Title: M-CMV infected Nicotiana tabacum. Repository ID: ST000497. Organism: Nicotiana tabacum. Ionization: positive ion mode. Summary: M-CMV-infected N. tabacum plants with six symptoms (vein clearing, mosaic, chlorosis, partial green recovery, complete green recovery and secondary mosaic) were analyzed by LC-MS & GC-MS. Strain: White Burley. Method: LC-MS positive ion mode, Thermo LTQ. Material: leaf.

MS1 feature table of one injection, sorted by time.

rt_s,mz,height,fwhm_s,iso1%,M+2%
196,497.5,5.5e4,2,50,-
196,269.1,4.2e4,2,-,-
196,467.1,4.0e4,2,-,-
196,516.8,3.7e4,5,-,-
196,287.0,3.7e4,31,-,-
196,434.2,3.7e4,3,30,-
196,489.4,2.9e4,3,-,-
196,439.5,2.5e4,3,-,-
196,496.7,2.3e4,4,-,-
196,519.6,2.3e4,3,-,-
196,252.2,2.1e4,2,-,-
196,630.5,1.9e4,3,-,-
196,231.2,1.7e4,4,-,-
196,569.3,1.4e4,3,-,-
196,466.7,3.4e4,3,-,-
196,631.3,1.6e4,5,-,-
196,439.1,1.4e4,2,-,-
196,172.1,6.3e4,4,-,-
196,520.5,5.9e4,3,31,-
196,685.6,4.1e4,2,65,-
196,509.0,3.8e4,3,-,-
196,500.3,3.3e4,3,-,-
196,226.2,2.6e4,7,-,-
196,512.1,2.1e4,5,-,-
196,488.2,1.9e4,3,-,-
196,254.2,1.6e4,2,-,-
196,525.3,1.6e4,10,-,-
196,535.5,1.4e4,3,-,-
197,268.2,4.5e4,3,-,-
197,540.2,4.3e4,2,35,-
197,295.3,4.1e4,5,-,-
197,524.6,2.0e4,5,-,-
197,403.5,1.8e4,2,-,-
197,507.4,1.6e4,4,-,-
197,240.1,4.5e4,2,-,-
197,423.4,2.3e4,4,-,-
197,257.2,1.9e4,3,-,-
197,409.0,1.9e4,3,-,-
197,262.2,1.5e4,3,-,-
197,273.3,1.4e4,4,-,-
198,159.1,6.9e4,3,-,-
198,160.2,2.6e4,17,-,-
198,459.0,2.4e4,3,-,-
198,409.3,2.1e4,2,-,-
198,481.3,2.0e4,3,-,-
198,527.4,1.8e4,5,-,-
198,482.4,1.4e4,3,-,-
198,341.2,1.4e4,4,-,-
198,487.2,5.1e4,5,-,-
198,516.1,4.3e4,2,-,-
198,644.1,3.2e4,2,66,-
198,86.3,2.9e4,3,-,-
198,499.4,1.9e4,7,-,-
198,649.5,1.6e4,2,-,-
199,296.1,3.8e4,5,-,-
199,224.3,2.8e4,2,-,-
199,80.2,1.8e4,3,-,-
199,222.1,1.6e4,8,-,-
199,370.3,1.4e4,6,-,-
199,533.5,1.4e4,4,-,-
199,510.1,1.4e4,5,-,-
199,379.2,6.4e4,2,29,-
199,242.1,4.2e4,3,27,-
199,503.1,4.0e4,5,28,-
199,463.5,2.3e4,2,-,-
199,247.2,2.1e4,2,-,-
199,515.4,1.6e4,5,-,-
199,523.5,1.6e4,7,-,-
199,442.1,1.6e4,3,-,-
199,462.5,3.5e4,3,-,-
199,518.1,2.9e4,3,-,-
199,641.3,1.6e4,3,-,-
199,485.0,1.6e4,4,-,-
199,699.2,1.5e4,3,-,-
199,676.4,1.4e4,6,-,-
200,337.4,7.5e4,2,-,-
200,623.1,3.6e4,3,-,-
200,406.3,3.2e4,4,41,-
200,410.4,1.7e4,3,-,-
200,101.0,1.6e4,18,-,-
200,436.4,1.4e4,3,-,-
200,604.7,1.9e4,3,-,-
200,365.3,1.7e4,3,-,-
200,642.1,1.6e4,3,-,-
200,515.1,1.5e4,3,-,-
200,332.3,1.5e4,4,-,-
201,307.3,5.2e4,2,21,-
201,239.2,3.8e4,2,-,-
201,686.3,3.1e4,2,-,-
201,710.4,2.3e4,3,58,-
201,720.9,7.2e4,1,20,-
201,713.5,3.2e4,3,23,-
201,715.4,2.6e4,2,-,-
201,364.3,1.9e4,4,-,-
201,723.7,1.4e4,4,-,-
201,517.6,1.3e4,6,-,-
202,86.3,2.7e4,5,-,-
202,315.2,2.4e4,2,-,-
202,223.2,2.1e4,9,-,-
202,757.1,2.1e4,4,-,-
202,520.1,2.1e4,5,53,-
203,268.1,5.2e4,2,-,-
203,685.7,2.7e4,7,-,-
203,427.4,2.5e4,5,-,-
203,129.0,2.0e4,6,-,-
203,418.3,1.9e4,5,-,-
203,413.6,1.7e4,3,-,-
203,416.0,1.5e4,2,-,-
203,438.6,1.4e4,3,-,-
203,229.1,2.7e4,2,-,-
203,853.7,2.1e4,5,-,-
203,463.4,1.8e4,4,-,-
204,430.1,5.9e4,2,27,-
204,411.4,4.0e4,2,39,-
204,406.0,3.3e4,3,-,-
204,252.2,1.7e4,3,-,-
204,790.5,1.7e4,5,-,-
204,230.1,1.5e4,7,-,-
204,405.2,1.5e4,4,-,-
204,740.1,1.4e4,4,-,-
204,435.3,3.4e4,4,-,-
204,329.3,3.4e4,2,36,-
204,426.5,2.1e4,4,-,-
204,544.4,1.5e4,2,-,-
204,885.7,1.4e4,3,45,-
205,538.2,6.5e4,2,31,-
205,536.0,4.4e4,2,-,-
205,552.1,2.5e4,2,56,-
205,428.3,2.4e4,3,-,-
205,324.2,2.2e4,3,-,-
205,543.5,2.1e4,2,-,-
205,357.2,2.0e4,3,25,-
205,444.1,2.0e4,5,-,-
205,507.5,1.9e4,4,-,-
205,449.3,1.9e4,3,-,-
205,390.6,1.7e4,7,-,-
205,404.3,1.7e4,2,-,-
205,541.3,1.6e4,2,-,-
205,434.3,1.5e4,5,-,-
205,451.3,1.5e4,8,-,-
205,246.2,1.5e4,6,-,-
205,542.4,1.4e4,3,-,-
205,686.8,1.4e4,2,-,-
205,535.0,1.4e4,3,-,-
205,106.9,1.4e4,15,-,-
205,439.4,1.5e4,2,-,-
206,869.7,5.8e4,3,62,-
206,443.7,3.6e4,4,-,-
206,717.1,1.6e4,2,-,-
206,284.2,1.6e4,6,-,-
206,573.6,1.5e4,2,-,-
206,740.5,1.4e4,3,38,-
206,298.1,7.5e4,2,28,-
206,473.5,3.9e4,4,43,-
206,104.0,2.6e4,98,-,-
206,686.3,2.2e4,2,-,-
206,297.2,2.1e4,7,-,-
206,873.6,1.9e4,3,31,-
206,460.0,1.8e4,3,-,-
206,568.0,1.6e4,4,-,-
206,371.1,1.6e4,4,-,-
206,469.2,1.5e4,2,-,-
206,524.8,1.5e4,3,-,-
206,835.9,1.5e4,4,-,-
206,446.6,1.5e4,4,-,-
206,478.4,1.4e4,7,-,-
206,303.5,4.8e4,5,-,-
206,183.0,3.7e4,4,-,-
206,443.5,2.3e4,6,-,-
206,518.1,1.8e4,3,-,-
206,500.6,1.6e4,2,-,-
206,325.3,1.4e4,4,-,-
207,173.1,5.2e4,3,-,-
207,442.9,2.5e4,3,-,-
207,295.1,2.3e4,9,-,-
207,270.2,2.0e4,4,-,-
207,119.0,2.2e4,10,-,-
207,312.3,1.6e4,4,-,-
207,459.4,1.4e4,6,-,-
208,214.0,6.8e4,2,-,-
208,242.2,1.5e4,2,-,-
208,175.1,1.4e4,15,-,-
208,313.2,2.1e4,4,-,-
209,508.1,3.3e4,2,33,-
209,176.1,2.3e4,5,-,-
209,608.5,1.8e4,4,63,-
209,379.2,6.2e4,2,34,28
209,378.1,3.3e4,2,-,-
209,377.4,2.3e4,4,-,-
209,383.4,2.0e4,2,-,-
210,482.2,4.9e4,2,31,-
210,487.3,2.9e4,2,-,-
210,208.1,1.9e4,8,-,-
210,407.4,1.7e4,5,-,-
210,347.3,3.1e4,2,-,-
210,537.2,2.4e4,2,-,-
210,342.3,1.5e4,2,-,-
210,559.3,1.5e4,2,-,-
210,538.1,4.6e4,2,-,-
210,116.0,4.4e4,22,-,-
